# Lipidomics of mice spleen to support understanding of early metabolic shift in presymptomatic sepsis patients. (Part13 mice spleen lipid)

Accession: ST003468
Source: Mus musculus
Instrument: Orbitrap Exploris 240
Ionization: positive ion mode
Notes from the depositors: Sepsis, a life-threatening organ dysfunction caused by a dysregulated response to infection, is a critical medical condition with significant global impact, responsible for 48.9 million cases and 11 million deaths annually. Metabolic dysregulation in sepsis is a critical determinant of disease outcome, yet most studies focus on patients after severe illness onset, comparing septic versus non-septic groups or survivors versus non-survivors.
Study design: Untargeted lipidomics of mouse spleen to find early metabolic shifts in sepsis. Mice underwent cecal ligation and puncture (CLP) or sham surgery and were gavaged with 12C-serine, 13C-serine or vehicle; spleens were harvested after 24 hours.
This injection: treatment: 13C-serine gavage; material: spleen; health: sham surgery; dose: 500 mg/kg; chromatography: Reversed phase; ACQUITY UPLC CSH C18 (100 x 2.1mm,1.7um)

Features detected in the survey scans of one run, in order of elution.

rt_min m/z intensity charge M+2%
0.59 490.320 5.9e5 - -
0.60 309.127 3.6e6 - -
0.60 213.139 2.4e6 - -
0.60 555.365 1.7e6 - -
0.60 279.116 1.5e6 - -
0.60 330.227 1.1e6 - -
0.61 576.369 1.7e6 - -
0.61 347.204 1.5e6 - -
0.61 227.450 1.3e6 - -
0.62 358.259 2.5e6 - -
0.62 419.775 1.4e6 - -
0.63 327.066 1.6e6 - -
0.64 445.636 2.5e6 - -
0.64 329.064 1.0e6 - -
0.65 247.144 1.0e6 - -
0.65 235.090 7.2e5 - -
0.66 292.263 2.7e6 - -
0.66 367.269 2.2e6 - -
0.66 667.951 2.1e6 2 -
0.66 384.296 2.0e6 - -
0.66 309.227 1.5e6 - -
0.66 467.146 4.8e5 - -
0.68 375.210 2.5e6 - -
0.68 483.646 2.5e6 3 -
0.68 724.966 2.4e6 2 -
0.68 399.070 1.9e6 - -
0.68 442.338 1.8e6 1 -
0.68 251.185 9.7e5 - -
0.68 224.084 9.5e5 - -
0.68 401.068 8.1e5 - -
0.69 357.215 3.2e6 2 -
0.69 219.712 8.0e5 - -
0.69 250.178 6.4e5 - -
0.69 215.083 4.7e5 - -
0.70 228.196 1.0e6 - -
0.70 388.393 5.3e5 - -
0.71 439.101 3.0e6 - -
0.71 996.601 1.6e6 1 -
0.71 627.385 1.5e6 - -
0.71 441.099 1.2e6 - -
0.71 206.077 1.2e6 - -
0.71 377.192 7.2e5 - -
0.71 615.350 5.7e5 - -
0.71 445.058 4.0e5 - -
0.72 498.804 3.0e6 - -
0.72 268.999 2.8e6 - -
0.72 202.123 1.3e6 - -
0.72 519.320 1.1e6 - -
0.73 421.317 3.3e6 - -
0.73 547.280 3.2e6 - -
0.73 297.106 3.0e6 - -
0.73 463.365 1.7e6 - -
0.73 308.028 1.5e6 - -
0.74 441.208 1.8e6 - -
0.74 540.029 9.6e5 - -
0.75 277.107 2.0e6 - -
0.75 279.123 1.9e6 - -
0.75 227.453 1.7e6 - -
0.75 341.089 9.9e5 - -
0.76 223.064 3.6e6 - -
0.76 736.355 3.6e6 1 -
0.76 289.191 3.6e6 - -
0.76 703.395 3.1e6 - -
0.76 297.133 3.1e6 - -
0.76 473.264 2.7e6 - -
0.76 472.290 2.4e6 - -
0.78 208.072 3.1e6 - -
0.78 585.338 2.2e6 - -
0.78 725.970 1.5e6 - -
0.79 640.393 2.0e6 - -
0.79 385.201 1.2e6 - -
0.79 602.332 1.0e6 - -
0.80 458.289 2.0e6 - -
0.80 514.297 1.7e6 - -
0.80 530.311 1.6e6 - -
0.80 272.258 1.2e6 - -
0.80 367.105 1.1e6 - -
0.80 502.281 1.0e6 - -
0.80 345.162 8.2e5 - -
0.80 486.285 8.2e5 - -
0.80 377.167 5.5e5 - -
0.80 274.274 5.1e5 - -
0.81 499.305 2.2e6 - -
0.81 281.111 1.8e6 1 -
0.81 483.981 1.4e6 3 -
0.81 540.363 1.1e6 - -
0.81 810.041 8.6e5 - -
0.81 418.250 6.7e5 - -
0.81 455.785 5.9e5 - -
0.82 429.228 9.4e5 - -
0.82 471.185 9.1e5 - -
0.82 362.188 7.0e5 - -
0.82 495.304 5.8e5 - -
0.82 209.154 5.5e5 - -
0.82 327.206 4.9e5 - -
0.82 544.273 4.5e5 - -
0.82 219.187 4.2e5 - -
0.82 411.127 4.1e5 - -
0.83 317.130 1.7e6 - -
0.83 355.070 1.1e6 1 -
0.83 301.285 6.8e5 - -
0.83 279.101 4.5e5 - -
0.83 434.032 3.6e5 - -
0.83 386.254 3.1e5 - -
0.83 442.316 3.1e5 - -
0.84 755.469 4.8e5 1 -
0.85 472.307 1.8e6 1 -
0.85 399.217 8.6e5 1 -
0.85 253.180 7.9e5 - -
0.85 471.340 3.7e5 2 -
0.85 416.243 3.2e5 - -
0.85 381.120 3.2e5 - -
0.86 335.132 6.6e5 1 -
0.86 449.327 4.5e5 2 -
0.86 427.314 4.2e5 2 -
0.86 880.621 3.6e5 1 -
0.87 288.290 3.6e6 1 -
0.87 533.286 1.8e6 1 -
0.87 414.228 1.6e6 - -
0.87 460.197 1.3e6 1 -
0.87 339.153 1.2e6 1 -
0.87 578.374 1.1e6 3 -
0.87 477.223 8.7e5 - -
0.87 304.300 8.1e5 1 -
0.87 866.556 7.8e5 1 -
0.87 307.032 7.7e5 1 53
0.87 505.255 6.8e5 - -
0.87 263.128 6.7e5 - -
0.87 836.594 6.5e5 1 23
0.87 452.322 5.2e5 - -
0.87 442.258 5.1e5 1 -
0.87 230.248 3.3e5 - -
0.88 567.364 2.1e6 1 8
0.88 297.082 2.0e6 - -
0.88 748.542 1.9e6 1 13
0.88 299.062 1.6e6 - -
0.88 792.568 1.2e6 1 -
0.88 371.198 1.1e6 1 -
0.88 225.043 1.0e6 - -
0.88 224.062 7.9e5 - -
0.88 331.217 7.5e5 1 -
0.88 337.075 7.3e5 1 -
0.88 225.060 6.7e5 - -
0.88 281.051 5.1e5 - -
0.88 399.045 4.9e5 - -
0.88 444.290 4.2e5 - -
0.88 298.082 4.1e5 - -
0.88 422.224 3.8e5 - -
0.88 427.599 3.5e5 3 -
0.88 434.283 3.2e5 - -
0.88 315.093 3.2e5 - -
0.89 704.516 2.5e6 1 11
0.89 516.332 1.7e6 1 -
0.89 478.236 1.2e6 1 26
0.89 450.204 1.2e6 1 30
0.89 530.348 7.4e5 1 -
0.89 492.251 4.9e5 1 -
0.89 428.280 4.8e5 - -
0.89 283.126 4.2e5 - -
0.89 542.324 3.9e5 - -
0.89 430.259 3.6e5 - -
0.89 552.353 3.4e5 - -
0.89 309.170 3.1e5 - -
0.91 660.489 2.8e6 1 9
0.91 578.040 1.1e6 - -
0.91 867.057 7.6e5 1 -
0.91 251.128 3.4e5 - -
0.92 616.463 3.3e6 1 8
0.92 265.079 6.4e5 1 -
0.92 329.222 4.0e5 1 -
0.92 522.374 3.0e5 2 -
0.93 500.361 4.1e5 2 -
0.94 572.437 3.2e6 1 8
0.94 350.173 1.2e6 1 28
0.94 478.348 6.0e5 2 -
0.95 528.411 3.5e6 1 6
0.95 310.235 1.6e6 1 -
0.95 456.335 6.7e5 2 -
0.95 468.389 6.1e5 1 -
0.95 894.636 5.9e5 1 -
0.95 512.415 5.6e5 1 -
0.95 384.192 5.5e5 - -
0.95 329.172 4.3e5 - -
0.95 556.442 3.4e5 1 -
0.96 484.384 3.5e6 1 4
0.96 850.610 7.5e5 1 17
0.96 434.322 6.1e5 2 -
0.96 514.358 4.5e5 2 -
0.97 806.584 1.3e6 1 13
0.97 492.345 5.0e5 2 -
0.97 412.309 4.1e5 2 -
0.98 440.358 3.2e6 1 4
0.98 302.305 2.6e6 1 -
0.98 762.557 2.1e6 1 13
0.98 244.227 9.1e5 - -
0.98 470.332 6.0e5 2 -
0.98 922.630 4.1e5 1 -
0.98 620.437 3.0e5 1 -
0.99 503.114 1.7e6 1 13
0.99 878.604 7.8e5 1 16
0.99 372.311 7.4e5 1 -
0.99 379.305 7.4e5 1 -
0.99 448.319 6.4e5 2 -
0.99 457.252 6.2e5 1 -
0.99 565.036 4.9e5 1 61
0.99 280.263 3.9e5 - -
0.99 300.290 3.4e5 - -
1.00 718.531 2.9e6 1 10
1.00 442.295 2.7e6 1 -
1.00 396.332 2.4e6 1 -
1.00 834.578 1.7e6 1 14
1.00 369.206 1.2e6 1 -
1.00 425.775 6.9e5 2 -
1.00 576.411 3.7e5 1 -
1.00 353.188 3.4e5 - -
1.00 426.306 3.2e5 2 -
1.00 424.363 3.1e5 1 -
1.02 674.505 3.7e6 1 8
1.02 335.279 1.7e6 1 -
1.02 494.324 1.6e6 1 -
1.02 305.168 5.5e5 - -
1.02 299.222 5.1e5 - -
1.02 344.280 3.4e5 - -
1.02 532.384 3.2e5 - -
1.02 321.204 3.1e5 - -
1.03 790.552 2.9e6 1 12
1.03 633.351 8.2e5 1 35
1.03 352.306 7.9e5 - -
1.03 285.161 6.2e5 - -
1.03 229.099 4.8e5 - -
1.03 408.368 3.6e5 1 -
1.03 376.306 3.3e5 - -
1.04 850.543 1.8e6 1 18
1.04 428.292 1.0e6 1 -
1.04 781.982 1.0e6 2 -
1.04 291.253 8.4e5 1 -
1.04 416.337 6.6e5 - -
1.04 277.216 6.2e5 - -
1.04 430.405 5.1e5 - -
1.04 485.356 4.7e5 - -
1.04 329.316 4.6e5 - -
1.04 596.335 4.2e5 1 -
1.05 355.203 2.6e6 1 -
1.05 355.284 1.1e6 1 -
1.05 521.657 8.1e5 3 -
1.05 566.322 7.4e5 1 -
1.05 418.353 6.1e5 - -
1.05 463.343 3.6e5 - -
1.06 1008.648 4.4e5 - -
1.06 432.421 3.2e5 - -
1.06 398.326 3.1e5 - -
1.07 248.059 1.9e6 - -
1.07 226.042 8.2e5 - -
1.07 672.767 6.6e5 3 -
1.07 864.626 3.7e5 1 -
1.07 604.293 3.1e5 - -
1.07 228.269 3.0e5 - -
1.07 908.652 3.0e5 - -
1.08 355.070 4.0e6 1 20
1.08 202.078 3.2e6 1 -
1.08 554.288 2.2e6 1 -
1.08 227.022 2.1e6 - -
1.08 282.050 1.4e6 - -
1.08 207.032 1.2e6 - -
1.08 406.138 9.9e5 1 -
1.08 283.047 9.3e5 - -
1.08 227.040 8.2e5 - -
1.08 273.112 7.6e5 - -
1.08 322.078 7.6e5 - -
1.08 203.086 6.6e5 - -
1.08 341.109 6.4e5 - -
1.08 250.038 6.0e5 - -
1.08 229.001 5.2e5 - -
1.08 505.078 4.9e5 - -
1.08 504.576 4.6e5 - -
1.08 393.107 3.7e5 - -
1.08 441.330 3.6e5 - -
1.08 500.338 3.3e5 - -
1.09 448.342 3.7e6 1 -
1.09 443.236 2.5e6 1 -
1.09 572.335 2.0e6 1 -
1.09 570.357 1.7e6 1 -
1.09 283.030 7.0e5 - -
1.09 820.599 5.1e5 1 -
1.09 420.154 4.9e5 - -
1.09 441.204 4.3e5 - -
1.09 1008.145 3.8e5 1 -
1.10 476.337 2.2e6 1 -
1.10 620.358 1.9e6 1 11
1.10 564.296 1.9e6 - -
1.10 403.248 1.8e6 1 -
1.10 776.573 9.9e5 1 -
1.10 448.307 8.5e5 1 -
1.10 233.190 7.4e5 - -
1.10 448.185 6.8e5 1 -
1.10 425.230 6.3e5 - -
1.10 592.327 6.1e5 - -
1.10 330.264 4.4e5 - -
1.10 462.321 3.9e5 - -
1.10 606.342 3.0e5 - -
1.11 316.321 1.7e6 1 -
1.11 353.188 1.7e6 1 -
1.11 732.547 1.2e6 1 -
1.11 442.352 7.8e5 1 -
1.11 303.232 6.1e5 - -
1.11 547.269 5.5e5 1 -
1.11 672.434 5.4e5 - -
1.11 332.331 5.1e5 - -
1.11 504.827 4.7e5 - -
1.12 424.342 1.7e6 1 -
1.12 478.293 7.8e5 1 -
1.12 335.133 5.9e5 - -
1.14 410.348 3.3e6 1 -
1.14 688.521 1.3e6 1 -
1.14 528.309 6.8e5 1 -
1.14 393.321 6.7e5 1 -
1.14 678.479 3.8e5 - -
1.14 384.347 3.3e5 - -
1.16 482.369 3.9e6 1 3
1.16 349.295 2.2e6 1 -
1.16 644.495 1.3e6 1 8
1.16 366.321 1.2e6 1 -
1.16 325.321 4.6e5 - -
1.16 394.353 3.5e5 1 -
1.16 634.453 3.4e5 1 -
1.17 395.277 5.3e5 1 -
1.17 422.384 4.4e5 1 -
1.18 546.356 2.5e6 1 7
1.18 438.343 2.3e6 1 -
1.18 600.468 1.3e6 1 9
1.18 590.427 3.4e5 1 -
1.19 305.269 1.2e6 1 -
1.19 556.304 5.6e5 1 -
1.20 556.442 1.4e6 1 7
1.20 394.316 5.9e5 1 -
1.20 377.290 5.4e5 1 -
1.21 564.394 4.3e5 1 -
1.22 356.389 8.9e5 1 -
1.22 606.379 3.8e5 1 -
1.22 326.378 3.5e5 1 -
1.23 512.416 1.4e6 1 5
1.23 790.589 4.1e5 1 10
1.23 521.118 3.2e5 1 31
1.25 300.290 3.5e6 1 5
1.25 415.073 4.4e5 1 21
1.25 776.573 3.9e5 - -
1.25 450.358 3.3e5 1 -
1.26 468.389 1.4e6 1 -
1.26 359.125 9.1e5 1 10
1.26 746.563 4.6e5 1 10
1.27 415.187 4.6e5 1 -
1.28 732.547 6.5e5 1 -
1.28 702.536 5.7e5 1 10
1.28 616.050 5.0e5 3 -
1.28 386.282 4.1e5 1 -
1.28 215.083 3.5e5 - -
1.28 271.146 3.0e5 - -
1.29 284.331 3.2e6 1 -
1.29 341.248 1.0e6 1 -
1.29 368.316 4.5e5 - -
1.29 923.571 4.3e5 2 -
1.29 404.316 3.3e5 1 -
1.30 548.386 1.3e6 1 -
1.30 424.363 1.2e6 1 -
1.30 371.363 9.4e5 1 -
1.30 688.521 9.1e5 1 9
1.30 492.324 6.7e5 1 -
1.30 475.297 6.1e5 1 9
1.30 381.240 4.9e5 1 -
1.30 621.476 4.7e5 1 -
1.31 572.371 2.5e6 1 9
1.31 658.510 6.8e5 1 9
1.31 460.297 3.6e5 1 46
1.31 370.295 3.0e5 - -
1.32 644.495 1.3e6 1 -
1.32 298.347 7.3e5 1 -
1.32 380.337 5.1e5 1 -
1.32 293.247 3.8e5 1 -
1.33 363.311 8.0e5 1 -
1.33 614.484 6.8e5 - -
1.33 524.334 4.2e5 1 -
1.33 505.268 3.7e5 1 41
1.34 600.468 1.7e6 1 7
1.34 570.458 7.1e5 1 -
1.34 447.099 4.2e5 1 19
1.34 482.137 3.9e5 1 -
1.34 442.368 3.2e5 - -
1.36 518.322 9.4e5 1 -
1.36 302.305 7.9e5 1 16
1.36 580.292 4.1e5 - -
1.37 285.221 8.9e5 1 -
1.37 380.316 6.6e5 1 -
1.37 319.284 4.6e5 1 -
1.37 373.214 3.8e5 1 -
1.38 556.442 2.5e6 1 7
1.38 357.240 1.4e6 1 -
1.38 286.310 1.3e6 1 -
1.38 530.324 1.3e6 1 -
1.38 476.374 7.6e5 1 -
1.38 309.242 5.1e5 - -
